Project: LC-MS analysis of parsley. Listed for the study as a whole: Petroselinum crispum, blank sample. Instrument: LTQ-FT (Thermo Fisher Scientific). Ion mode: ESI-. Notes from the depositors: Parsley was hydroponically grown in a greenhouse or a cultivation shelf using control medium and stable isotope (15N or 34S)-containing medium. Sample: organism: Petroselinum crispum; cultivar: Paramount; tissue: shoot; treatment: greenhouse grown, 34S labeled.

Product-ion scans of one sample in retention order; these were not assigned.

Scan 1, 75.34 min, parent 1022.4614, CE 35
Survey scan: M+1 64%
strong (>30%): 876.4943 904.3290 1004.3431
medium (5-30%): 860.3948 886.3752 906.4933 918.6870 960.2222 978.4270
weak (<5%): 950.5237 1005.1005

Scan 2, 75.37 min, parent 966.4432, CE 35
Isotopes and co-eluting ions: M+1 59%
strong (>30%): 879.3171 904.5217 922.4062 948.4916
medium (5-30%): 392.3588 410.2191 478.2883 672.3735 698.5431 734.2269 760.2857 778.6109 804.4636 806.0458 822.3743 840.4705 847.3792 886.6938 921.7469
weak (<5%): 716.1055 768.5533 835.4743

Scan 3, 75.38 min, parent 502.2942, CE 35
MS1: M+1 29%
strong (>30%): 277.2664

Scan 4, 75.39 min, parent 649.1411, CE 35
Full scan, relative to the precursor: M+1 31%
strong (>30%): 606.3414
medium (5-30%): 215.2236 366.0395 397.1534 473.1058 555.3195 560.5012 605.6680 630.8151 636.1890
weak (<5%): 300.1427 525.1367 589.6454 591.5178 610.1456

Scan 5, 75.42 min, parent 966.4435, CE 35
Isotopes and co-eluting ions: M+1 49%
strong (>30%): 879.4286 904.5054 922.4526 948.4567
medium (5-30%): 310.2893 672.2103 690.3027 716.3928 734.2064 804.4329 822.4193 840.2607 847.5065 921.5405 947.8196
weak (<5%): 292.1435 392.2602 410.4072 610.2482 628.2774 835.5975 886.5810

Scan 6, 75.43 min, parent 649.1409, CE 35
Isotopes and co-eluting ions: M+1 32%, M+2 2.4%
strong (>30%): 605.1971
medium (5-30%): 613.3131
weak (<5%): 589.4799

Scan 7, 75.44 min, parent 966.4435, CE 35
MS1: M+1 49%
strong (>30%): 905.4565 923.4846 949.3372
medium (5-30%): 311.3412 392.3019 717.3666 723.5983 779.1099 797.4291 805.4437 822.4716 823.3786 840.4950 841.3687 848.3788 880.5114 922.8000
weak (<5%): 310.2525 411.3507 735.2808 804.4966 879.3998

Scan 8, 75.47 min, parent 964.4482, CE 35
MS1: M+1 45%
strong (>30%): 902.2781 920.3660 946.3174
medium (5-30%): 390.1958 476.3175 688.1866 732.2000 820.4589 833.4495 838.5193 845.4348 877.3985
weak (<5%): 308.0144 714.2226

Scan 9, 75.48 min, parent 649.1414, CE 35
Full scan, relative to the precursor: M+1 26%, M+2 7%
strong (>30%): 605.2643
medium (5-30%): 269.0062 604.4183

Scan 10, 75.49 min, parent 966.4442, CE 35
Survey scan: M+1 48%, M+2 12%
strong (>30%): 905.3308 923.4050 949.5046
medium (5-30%): 310.2692 410.2726 716.9078 734.2437 735.3618 779.1342 805.2255 822.3893 823.4686 836.3829 841.2440 848.4009 880.4620 948.8616
weak (<5%): 478.2144 691.3240

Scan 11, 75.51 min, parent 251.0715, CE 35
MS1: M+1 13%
strong (>30%): 207.1063 208.0955 222.0991 223.1433
medium (5-30%): 145.0473 149.0341 179.0914 180.2334 193.0558 194.2193 205.0615 206.0837 209.1504 233.1823 233.9365 235.9772

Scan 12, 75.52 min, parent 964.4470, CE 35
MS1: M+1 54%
strong (>30%): 902.3519 920.4825 946.4316
medium (5-30%): 374.2908 408.2499 458.3051 476.2263 732.3378 794.3913 802.3188 820.4517 838.4521 845.4943 877.4871
weak (<5%): 588.1252 626.1733 688.1910 889.4168

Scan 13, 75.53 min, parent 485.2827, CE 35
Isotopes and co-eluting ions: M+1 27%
strong (>30%): 280.2140 421.4202 429.2615 469.2826 470.3389
medium (5-30%): 281.1834 413.2404 422.4403 427.2250 428.3271 430.3987 455.3878 467.3112 471.3983

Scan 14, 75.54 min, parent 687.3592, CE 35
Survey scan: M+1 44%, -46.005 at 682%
strong (>30%): 256.2759 279.3290 587.6048 643.3101 669.3379
medium (5-30%): 268.9958 385.9485 403.0187 432.4559 436.2977 507.5894 553.2490 570.1462 621.5534 625.3594 629.4377 631.7604 645.0256 649.5090 659.4448 667.9196 671.3036

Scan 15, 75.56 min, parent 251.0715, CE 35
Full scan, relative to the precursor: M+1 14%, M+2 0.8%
strong (>30%): 207.1702 208.1493 222.0530 223.1067
medium (5-30%): 164.8500 168.9785 179.0813 194.0949 205.8118 209.1096 233.1916

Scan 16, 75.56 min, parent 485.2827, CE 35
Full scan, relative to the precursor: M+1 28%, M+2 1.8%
strong (>30%): 280.1837 421.3064 469.2773 470.3421
medium (5-30%): 281.1401 422.4123 427.3139 428.3253 429.2880 430.2847 455.2649 467.4484 471.3355

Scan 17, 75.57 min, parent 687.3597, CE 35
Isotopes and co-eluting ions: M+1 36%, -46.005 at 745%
strong (>30%): 281.2418 424.4527 574.3994 603.0456 625.5205 641.0298 643.2593 651.3530 653.3426 669.3383
medium (5-30%): 415.1646 445.2783 461.3328 467.1597 477.2167 486.9753 541.1780 557.1519 614.3524 649.5134 657.6072 659.0447

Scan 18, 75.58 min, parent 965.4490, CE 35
strong (>30%): 903.5163 921.3588 947.4182
medium (5-30%): 626.4838 803.4642 821.4103 839.3454 846.4504 878.3737
weak (<5%): 458.3989 715.2294 901.9880 922.1315

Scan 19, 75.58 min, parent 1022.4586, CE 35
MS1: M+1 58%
strong (>30%): 877.3593 905.4750
medium (5-30%): 861.5325 876.5616 887.1509 904.5841 907.4686 919.2773 979.4257 1005.4421

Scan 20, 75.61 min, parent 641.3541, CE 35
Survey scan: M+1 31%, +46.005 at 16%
strong (>30%): 623.3666
weak (<5%): 387.3977

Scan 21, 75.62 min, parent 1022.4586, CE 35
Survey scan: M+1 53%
strong (>30%): 877.3591 905.4324
medium (5-30%): 848.4810 904.4084 907.4835 919.4330 1005.4309
weak (<5%): 887.5065

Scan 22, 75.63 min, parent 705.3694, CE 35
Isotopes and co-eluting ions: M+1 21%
strong (>30%): 239.2071 277.3074 661.0850 673.3089 682.7591 687.0214
medium (5-30%): 255.1217 436.0399 437.2493 445.1541 469.4444 519.2490 521.5498 571.3733 573.2492 613.3405 631.5490 645.6606 652.2935 659.0775 659.6964 685.0248

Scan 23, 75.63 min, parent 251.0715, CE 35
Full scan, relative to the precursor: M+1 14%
strong (>30%): 208.0572 223.2128 224.0957 234.1453
medium (5-30%): 85.0648 150.0169 151.0557 152.0230 178.0457 182.9680 205.0555 206.0530 207.1022 208.8027 210.1730 216.1074 222.2755

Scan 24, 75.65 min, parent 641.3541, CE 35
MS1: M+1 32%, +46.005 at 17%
strong (>30%): 623.3254
weak (<5%): 211.2091

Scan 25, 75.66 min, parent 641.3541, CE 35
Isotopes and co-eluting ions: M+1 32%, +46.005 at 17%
strong (>30%): 624.3727
medium (5-30%): 623.3290
weak (<5%): 211.0482 388.3481

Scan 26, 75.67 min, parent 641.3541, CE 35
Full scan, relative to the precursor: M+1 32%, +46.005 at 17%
strong (>30%): 625.3387
medium (5-30%): 545.2651
weak (<5%): 388.9974 529.9402 599.0140

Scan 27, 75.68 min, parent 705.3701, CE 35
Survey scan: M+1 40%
strong (>30%): 277.2273 375.2847 660.9075
medium (5-30%): 239.1360 255.2840 279.3395 311.2417 392.7589 460.1463 475.4006 573.1673 589.6589 595.5463 619.0547 621.1497 632.8083 645.2780 658.9387 661.6367 669.3542 673.4959 687.5146

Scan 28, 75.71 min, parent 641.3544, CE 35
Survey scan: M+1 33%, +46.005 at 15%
strong (>30%): 624.3525
weak (<5%): 211.1773

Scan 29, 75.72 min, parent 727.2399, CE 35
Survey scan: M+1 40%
strong (>30%): 501.1306 551.2383
medium (5-30%): 297.1941 341.1407 353.2932 355.1215 371.1566 395.1497 457.2710 503.3928 515.2786 519.0947 533.0820 537.2043 681.1694 682.4376 709.2341
weak (<5%): 256.2615 409.1322 489.3074 683.3566

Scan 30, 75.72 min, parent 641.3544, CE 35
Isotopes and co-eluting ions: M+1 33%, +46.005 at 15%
strong (>30%): 625.4173
medium (5-30%): 389.4402 545.1732 599.5823 624.7873

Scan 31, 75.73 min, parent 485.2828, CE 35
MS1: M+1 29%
strong (>30%): 280.2143 422.4893 430.3378 470.3414 471.3931
medium (5-30%): 281.2337 421.4287 428.4082 429.3871 448.2414 450.3748 456.2439 469.4998 472.4579

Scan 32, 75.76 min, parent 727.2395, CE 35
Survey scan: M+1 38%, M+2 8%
strong (>30%): 501.2412 551.2885
medium (5-30%): 297.1349 341.1648 353.1119 371.1778 395.0867 457.2440 515.0891 519.1645 533.0286 537.2493 683.2624 709.1924
weak (<5%): 309.1240 311.1668 355.3116 409.2177 489.1429 680.3731

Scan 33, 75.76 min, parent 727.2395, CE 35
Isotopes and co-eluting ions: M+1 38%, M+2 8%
strong (>30%): 501.1454 502.1722 551.2629
medium (5-30%): 339.3346 341.1837 353.1331 371.1652 395.1562 409.2624 457.1991 515.1476 519.1897 533.2866 537.2870 552.2891 683.1564 709.2058 710.2191
weak (<5%): 278.9912 355.1957 534.2797

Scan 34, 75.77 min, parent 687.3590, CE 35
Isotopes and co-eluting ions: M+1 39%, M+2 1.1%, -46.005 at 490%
strong (>30%): 281.2737 388.1189 486.1422 617.2890 641.1908 642.1594 644.1853 657.6568 670.2219 671.5882
medium (5-30%): 279.2242 337.3232 423.5198 580.8559 590.8151 602.7101 604.1821 607.3823 628.2105 629.3067 643.4744 647.3947

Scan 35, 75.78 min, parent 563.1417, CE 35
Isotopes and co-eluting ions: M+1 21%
strong (>30%): 269.0797 502.2729
medium (5-30%): 431.1823 503.3627

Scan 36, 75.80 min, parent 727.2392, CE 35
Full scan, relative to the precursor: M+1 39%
strong (>30%): 501.1632 551.2330
medium (5-30%): 311.2078 341.1788 353.1857 371.1243 395.0821 409.1841 457.2896 489.1961 502.1348 515.0692 519.2094 520.3029 533.2437 537.2204 552.2443 683.2192 709.1730
weak (<5%): 340.2086 534.3054 684.2641

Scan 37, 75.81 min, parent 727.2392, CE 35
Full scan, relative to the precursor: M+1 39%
strong (>30%): 501.1506 502.2111 503.2173 552.1863 553.3367
medium (5-30%): 341.1715 353.1846 354.1915 396.2363 516.1713 519.4984 520.3043 521.2687 534.1100 535.2358 538.1594 551.1061 644.0583 684.2543 685.2822 710.2496 711.3624

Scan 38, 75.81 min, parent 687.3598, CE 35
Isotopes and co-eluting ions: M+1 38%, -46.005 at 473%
strong (>30%): 277.3388 281.3403 486.3553 518.2814 627.2281 641.9772 644.1310 652.3433 664.8547
medium (5-30%): 231.2183 280.2959 335.9999 349.9495 353.0842 367.1537 499.0229 559.0881 560.6118 624.3801 642.6384 650.3932 670.7087

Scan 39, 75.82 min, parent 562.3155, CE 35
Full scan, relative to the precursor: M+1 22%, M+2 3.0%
strong (>30%): 269.1115 502.2831
medium (5-30%): 431.0977

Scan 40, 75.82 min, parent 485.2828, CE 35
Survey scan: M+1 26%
strong (>30%): 280.0977 422.3935 429.2357 430.3634 469.2724 470.3856 471.3566
medium (5-30%): 281.1464 414.2846 421.4257 428.2636 448.2861 472.3680
weak (<5%): 423.4523

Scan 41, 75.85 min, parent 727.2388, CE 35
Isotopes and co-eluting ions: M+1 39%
strong (>30%): 501.3226 502.2147 503.1696 551.4728 552.2343 553.1581
medium (5-30%): 295.1447 341.1740 355.0772 371.1971 372.2371 396.4753 515.0970 517.0487 520.2657 521.1423 535.2017 538.2579 683.9985 685.1401 710.2656 711.2855

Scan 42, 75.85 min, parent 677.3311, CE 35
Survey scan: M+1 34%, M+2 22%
strong (>30%): 623.2684 641.1602
medium (5-30%): 211.1219 587.0406
weak (<5%): 387.2584

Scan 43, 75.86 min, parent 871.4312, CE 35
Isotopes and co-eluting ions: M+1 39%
strong (>30%): 753.2382
medium (5-30%): 328.3187 336.0515 521.0533 621.9559 671.2530 695.6023 741.7350 751.6406 764.9742 781.1658 783.2646 793.6603 806.1091 806.9633 809.2359 811.1129 812.0820 825.5277 839.2995 853.4064 856.9995

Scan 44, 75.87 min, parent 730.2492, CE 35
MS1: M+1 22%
strong (>30%): 308.3045 502.3101 503.1166 504.1852 539.4348 553.1298 554.1195 711.4600 712.4026
medium (5-30%): 279.1701 298.3361 354.1825 371.0878 372.3978 395.2433 395.9877 458.2000 540.3085 552.2575 684.0413 684.9573 694.3528

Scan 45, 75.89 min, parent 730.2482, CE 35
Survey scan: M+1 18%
strong (>30%): 502.3680 503.2243 504.2499 552.0982 553.1110 554.3771 686.3067 711.4854
medium (5-30%): 308.3030 312.2255 341.0442 344.3267 355.1714 397.4013 460.9645 473.4257 519.1855 522.1292 538.0673 681.2962 694.3691 712.2519

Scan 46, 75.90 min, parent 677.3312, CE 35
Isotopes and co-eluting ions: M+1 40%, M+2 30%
strong (>30%): 623.4816 641.2968
medium (5-30%): 211.1624 447.2574 633.1624 640.6665
weak (<5%): 381.4327 592.9490 622.8497

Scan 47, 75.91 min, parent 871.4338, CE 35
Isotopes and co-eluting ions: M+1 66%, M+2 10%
strong (>30%): 781.1802
medium (5-30%): 399.3317 483.1363 734.5727 753.4547 761.3029 765.2528 786.9238 791.7945 793.4042 797.6630 811.4954 824.8227 827.5501 853.5359
weak (<5%): 540.6751 737.1580 767.2374

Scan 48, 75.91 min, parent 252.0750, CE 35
strong (>30%): 208.2057 209.1216 223.1050 224.1789
medium (5-30%): 150.9620 153.0517 166.8540 167.9857 188.0163 191.9388 195.1558 210.2135 233.9571 235.2580 236.0597
weak (<5%): 163.0676 170.1098

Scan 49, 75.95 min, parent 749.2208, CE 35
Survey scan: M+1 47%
strong (>30%): 363.1123 407.9946 515.2343 525.1787 703.6027 705.3291 734.1534
medium (5-30%): 289.0416 304.2230 309.2299 318.9400 353.2179 378.1565 393.1881 481.2124 495.2657 510.3209 555.2070 688.4429 690.1330 702.6140 730.6374

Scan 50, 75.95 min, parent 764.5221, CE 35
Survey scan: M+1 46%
strong (>30%): 279.2488 541.2558
medium (5-30%): 309.1902 349.1910 409.1577 434.1506 482.2872 502.3060 504.3604 515.2313 721.3108 750.0521
weak (<5%): 320.1248 503.3672

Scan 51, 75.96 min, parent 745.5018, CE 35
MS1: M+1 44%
strong (>30%): 255.2531 279.3124 280.3426
medium (5-30%): 323.0170 415.1844 416.1189 489.3990 490.3073 508.3243 509.4211 510.5480 515.4789 656.3876 682.0560 686.2042 700.2183 701.2064 702.0817 713.1689 726.0800 737.4406
weak (<5%): 687.2593

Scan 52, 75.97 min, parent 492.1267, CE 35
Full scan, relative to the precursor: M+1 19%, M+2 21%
strong (>30%): 454.1989 456.2303
medium (5-30%): 445.4488
weak (<5%): 446.4108

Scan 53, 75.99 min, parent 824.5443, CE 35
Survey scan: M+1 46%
strong (>30%): 764.4102

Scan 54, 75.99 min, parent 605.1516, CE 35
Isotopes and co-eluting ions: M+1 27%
strong (>30%): 269.1335 473.0739 545.1811 563.1570
medium (5-30%): 443.0684
weak (<5%): 311.2626

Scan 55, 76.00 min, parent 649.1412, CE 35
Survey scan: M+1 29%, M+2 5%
strong (>30%): 605.1852
medium (5-30%): 577.3275 589.1819 604.1719 614.1754 615.2421 630.6971
weak (<5%): 499.0192 602.8568 612.3926 613.1812 617.5057 629.0789

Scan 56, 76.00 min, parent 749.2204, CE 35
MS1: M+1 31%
strong (>30%): 363.0632 515.2311 525.2697 703.5188 705.1727 733.6578 734.2748
medium (5-30%): 270.1300 280.8732 289.0238 309.2327 310.1372 318.9288 393.1693 408.0333 419.1882 466.1688 481.1853 537.4026 555.4323 645.5792 731.3011

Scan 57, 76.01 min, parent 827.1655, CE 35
strong (>30%): 765.8569 766.5949 781.1859
medium (5-30%): 764.5685
weak (<5%): 780.4755

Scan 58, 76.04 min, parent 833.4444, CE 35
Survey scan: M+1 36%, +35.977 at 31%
strong (>30%): 260.1813 321.2400 815.3628
medium (5-30%): 303.2885 539.3534 540.3085 583.2913

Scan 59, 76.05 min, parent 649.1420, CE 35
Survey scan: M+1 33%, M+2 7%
strong (>30%): 605.1220
medium (5-30%): 589.5226 613.1728 614.1086 630.7946 631.4821
weak (<5%): 605.7875

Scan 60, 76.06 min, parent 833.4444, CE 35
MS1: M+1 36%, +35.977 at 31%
strong (>30%): 321.3088 322.2961 816.3814
medium (5-30%): 260.2358 261.2184 303.1911 304.3146 539.2090 584.1404 815.5430

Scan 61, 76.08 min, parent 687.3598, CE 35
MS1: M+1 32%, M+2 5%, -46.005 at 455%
strong (>30%): 255.2051 259.0494 279.9975 281.2961 405.2863 606.4351 627.1802 640.3886 641.2853 643.2542 669.3453
medium (5-30%): 257.1727 268.8483 429.2792 445.1949 536.0532 543.1962 578.9246 628.2611 651.7463 655.4084 671.4764

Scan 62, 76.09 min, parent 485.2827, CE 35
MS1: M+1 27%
strong (>30%): 280.1786 421.3656 429.2847 469.3078 470.3549
medium (5-30%): 281.2758 413.1868 422.3832 427.2746 428.2880 430.3402 455.3445 471.3516
weak (<5%): 386.1328 467.3303

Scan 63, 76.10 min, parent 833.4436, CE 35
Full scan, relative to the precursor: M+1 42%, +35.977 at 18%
strong (>30%): 260.2875 321.3008 815.4902
medium (5-30%): 303.1909 583.3030
weak (<5%): 347.2900 539.1710
